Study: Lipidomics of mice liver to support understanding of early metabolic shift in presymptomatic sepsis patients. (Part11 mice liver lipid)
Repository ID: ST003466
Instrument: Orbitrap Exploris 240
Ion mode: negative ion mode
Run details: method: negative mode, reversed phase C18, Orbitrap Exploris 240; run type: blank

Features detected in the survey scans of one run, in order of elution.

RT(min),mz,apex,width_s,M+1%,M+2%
20.95,427.862,3.6e4,5,-,-
20.96,495.850,3.9e4,13,-,-
20.97,697.815,5.5e4,40,-,-
20.98,992.741,5.0e4,6,-,-
21.01,865.824,5.0e4,3,-,-
21.02,748.869,5.4e4,6,-,-
21.05,544.908,5.0e4,7,-,-
21.06,642.839,4.9e4,6,-,-
21.06,750.806,4.8e4,10,-,-
21.07,406.865,5.6e4,7,-,-
21.07,668.797,5.3e4,6,-,-
21.08,830.761,4.9e4,5,-,-
21.09,808.772,5.7e4,9,-,-
21.09,728.812,5.4e4,10,-,-
21.09,918.746,5.3e4,6,-,-
21.09,698.860,4.9e4,3,-,-
21.09,720.795,4.7e4,9,-,-
21.09,934.728,4.6e4,6,-,-
21.09,300.910,4.6e4,11,-,-
21.10,536.823,5.0e4,14,-,-
21.10,312.876,3.9e4,5,-,-
21.10,594.793,3.7e4,10,-,-
21.10,646.800,3.5e4,5,-,-
21.11,866.739,4.8e4,6,-,-
21.11,381.859,4.0e4,19,-,-
21.11,842.794,3.8e4,18,-,-
21.11,980.720,3.7e4,5,-,-
21.11,746.741,3.7e4,6,-,-
21.12,672.798,5.4e4,9,-,-
21.12,662.780,5.0e4,7,-,-
21.12,772.800,4.8e4,5,-,-
21.12,984.724,4.6e4,12,-,-
21.12,526.806,4.3e4,8,-,-
21.12,270.891,3.4e4,8,-,-
21.13,982.713,4.4e4,3,-,-
21.13,578.812,3.4e4,7,-,-
21.13,411.881,3.3e4,7,-,-
21.15,373.863,4.2e4,5,-,-
21.15,216.909,2.6e4,5,-,-
21.16,860.724,4.6e4,10,-,-
21.16,656.763,4.1e4,13,-,-
21.16,468.836,3.1e4,12,-,-
21.17,201.941,4.5e4,10,-,-
21.17,640.781,3.9e4,16,-,-
21.17,900.761,3.8e4,12,-,-
21.17,390.831,3.7e4,19,-,-
21.18,202.940,5.2e4,12,-,-
21.18,588.775,3.3e4,14,-,-
21.19,618.786,5.5e4,30,-,-
21.19,624.802,5.3e4,7,-,-
21.19,235.827,5.2e4,7,-,-
21.19,458.861,4.3e4,4,-,-
21.19,206.942,4.2e4,6,-,-
21.19,340.946,3.9e4,7,-,-
21.19,400.848,3.7e4,9,-,-
21.19,303.912,3.6e4,7,-,-
21.19,537.857,2.9e4,6,-,-
21.19,220.878,2.8e4,10,-,-
21.20,458.818,3.7e4,9,-,-
21.20,666.781,3.7e4,13,-,-
21.20,614.832,3.4e4,12,-,-
21.20,826.817,2.7e4,10,-,-
21.21,696.798,5.7e4,16,-,-
21.21,212.911,5.4e4,14,-,-
21.21,776.755,3.9e4,7,-,-
21.21,550.860,2.6e4,4,-,-
21.22,848.749,4.6e4,16,-,-
21.22,802.752,3.6e4,10,-,-
21.22,289.949,3.6e4,28,-,-
21.24,832.772,4.0e4,16,-,-
21.24,916.737,3.6e4,11,-,-
21.24,724.748,3.4e4,11,-,-
21.24,974.696,3.4e4,7,-,-
21.24,612.830,3.0e4,12,-,-
21.24,504.807,2.9e4,22,-,-
21.24,976.698,2.6e4,7,-,-
21.25,764.785,5.1e4,12,-,-
21.25,520.789,4.3e4,34,-,-
21.25,734.768,3.5e4,11,-,-
21.25,770.738,3.0e4,20,-,-
21.25,494.896,2.8e4,10,-,-
21.25,932.711,2.8e4,7,-,-
21.25,538.893,2.5e4,5,-,-
21.26,630.810,3.4e4,14,-,-
21.26,243.955,3.1e4,21,-,-
21.27,274.958,4.7e4,36,-,-
21.27,222.878,3.0e4,20,-,-
21.27,244.895,2.8e4,10,-,-
21.28,754.758,3.2e4,18,-,-
21.28,300.902,3.0e4,13,-,-
21.28,742.791,2.5e4,7,-,-
21.29,780.763,5.1e4,20,-,-
21.29,368.888,4.1e4,10,-,-
21.29,786.719,3.4e4,16,-,-
21.29,854.706,3.2e4,12,-,-
21.29,357.925,2.6e4,11,-,-
21.29,904.762,2.5e4,7,-,-
21.30,792.733,3.9e4,12,-,-
21.30,838.725,3.3e4,16,-,-
21.30,894.741,3.3e4,14,-,-
21.30,978.708,3.2e4,14,-,-
21.30,470.904,2.8e4,11,-,-
21.30,900.694,2.7e4,8,-,-
21.30,680.756,2.6e4,5,-,-
21.30,544.844,2.5e4,9,-,-
21.32,299.866,2.6e4,12,-,-
21.33,748.742,3.5e4,11,-,-
21.33,852.752,3.2e4,4,-,-
21.34,956.715,3.2e4,7,-,-
21.34,820.800,2.9e4,10,-,-
21.35,858.709,3.5e4,17,-,-
21.36,233.930,3.7e4,4,-,-
21.36,210.884,2.9e4,8,-,-
21.36,234.912,2.8e4,17,-,-
21.36,433.871,2.5e4,5,-,-
21.37,557.815,4.2e4,12,-,-
21.37,662.764,2.7e4,3,-,-
21.37,617.841,2.5e4,14,-,-
21.38,588.819,3.8e4,22,-,-
21.38,898.748,3.0e4,8,-,-
21.38,603.810,2.7e4,14,-,-
21.38,1176.587,2.5e4,4,-,-
21.39,722.795,4.1e4,47,-,-
21.39,780.703,4.0e4,30,-,-
21.39,262.930,3.5e4,34,-,-
21.39,728.812,3.2e4,6,-,-
21.39,994.685,3.0e4,6,-,-
21.42,752.814,4.7e4,31,-,-
21.42,898.690,4.0e4,3,-,-
21.42,555.871,4.0e4,22,-,-
21.42,554.808,3.9e4,5,-,-
21.42,698.736,3.5e4,8,-,-
21.42,420.892,2.8e4,13,-,-
21.42,457.878,2.6e4,18,-,-
21.43,826.754,3.5e4,26,-,-
21.43,436.819,2.9e4,8,-,-
21.44,660.764,4.2e4,32,-,-
21.44,708.760,3.4e4,5,-,-
21.44,264.874,3.0e4,19,-,-
21.44,544.840,2.8e4,14,-,-
21.44,339.916,2.6e4,9,-,-
21.45,972.691,4.1e4,34,-,-
21.46,219.863,5.5e4,5,-,-
21.46,402.916,4.1e4,26,-,-
21.46,473.851,3.6e4,21,-,-
21.46,550.798,3.5e4,5,-,-
21.46,304.871,3.3e4,14,-,-
21.46,218.817,2.9e4,14,-,-
21.47,392.888,3.0e4,8,-,-
21.47,466.832,2.8e4,16,-,-
21.47,950.696,2.6e4,8,-,-
21.48,910.660,4.2e4,10,-,-
21.48,297.869,3.6e4,26,-,-
21.48,531.841,3.3e4,7,-,-
21.48,238.871,3.0e4,11,-,-
21.48,598.793,2.9e4,13,-,-
21.48,654.747,2.6e4,4,-,-
21.50,728.752,3.6e4,16,-,-
21.50,618.838,3.0e4,11,-,-
21.50,530.806,2.9e4,24,-,-
21.51,294.893,5.1e4,28,-,-
21.51,429.877,3.2e4,22,-,-
21.51,292.930,2.4e4,4,-,-
21.52,910.721,4.4e4,34,-,-
21.52,630.805,3.4e4,14,-,-
21.52,341.913,2.8e4,24,-,-
21.52,572.793,2.8e4,24,-,-
21.53,966.673,3.7e4,5,-,-
21.53,920.676,3.6e4,9,-,-
21.53,814.784,3.6e4,14,-,-
21.53,502.138,3.2e4,17,-,-
21.53,306.858,2.5e4,10,-,-
21.53,681.755,2.5e4,3,-,-
21.54,572.848,3.6e4,7,-,-
21.54,577.806,3.4e4,30,-,-
21.54,368.889,2.6e4,5,-,-
21.55,421.841,5.6e4,3,-,-
21.55,482.811,5.3e4,9,-,-
21.55,222.842,4.0e4,13,-,-
21.55,832.710,3.2e4,11,-,-
21.57,898.692,3.1e4,7,-,-
21.57,390.831,2.8e4,5,-,-
21.58,826.694,4.1e4,20,-,-
21.58,562.818,3.6e4,40,-,-
21.58,446.785,3.2e4,12,-,-
21.58,842.674,3.1e4,21,-,-
21.58,617.841,2.9e4,12,-,-
21.58,394.831,2.9e4,8,-,-
21.58,277.184,2.7e4,17,-,-
21.58,759.769,2.5e4,5,-,-
21.60,748.743,3.2e4,13,-,-
21.60,524.790,3.1e4,10,-,-
21.61,210.956,3.0e4,9,-,-
21.61,636.811,2.9e4,24,-,-
21.62,279.857,2.6e4,11,-,-
21.63,294.954,3.1e4,11,-,-
21.63,256.964,2.8e4,5,-,-
21.64,603.809,3.7e4,9,-,-
21.64,587.836,3.6e4,7,-,-
21.64,962.666,3.4e4,7,-,-
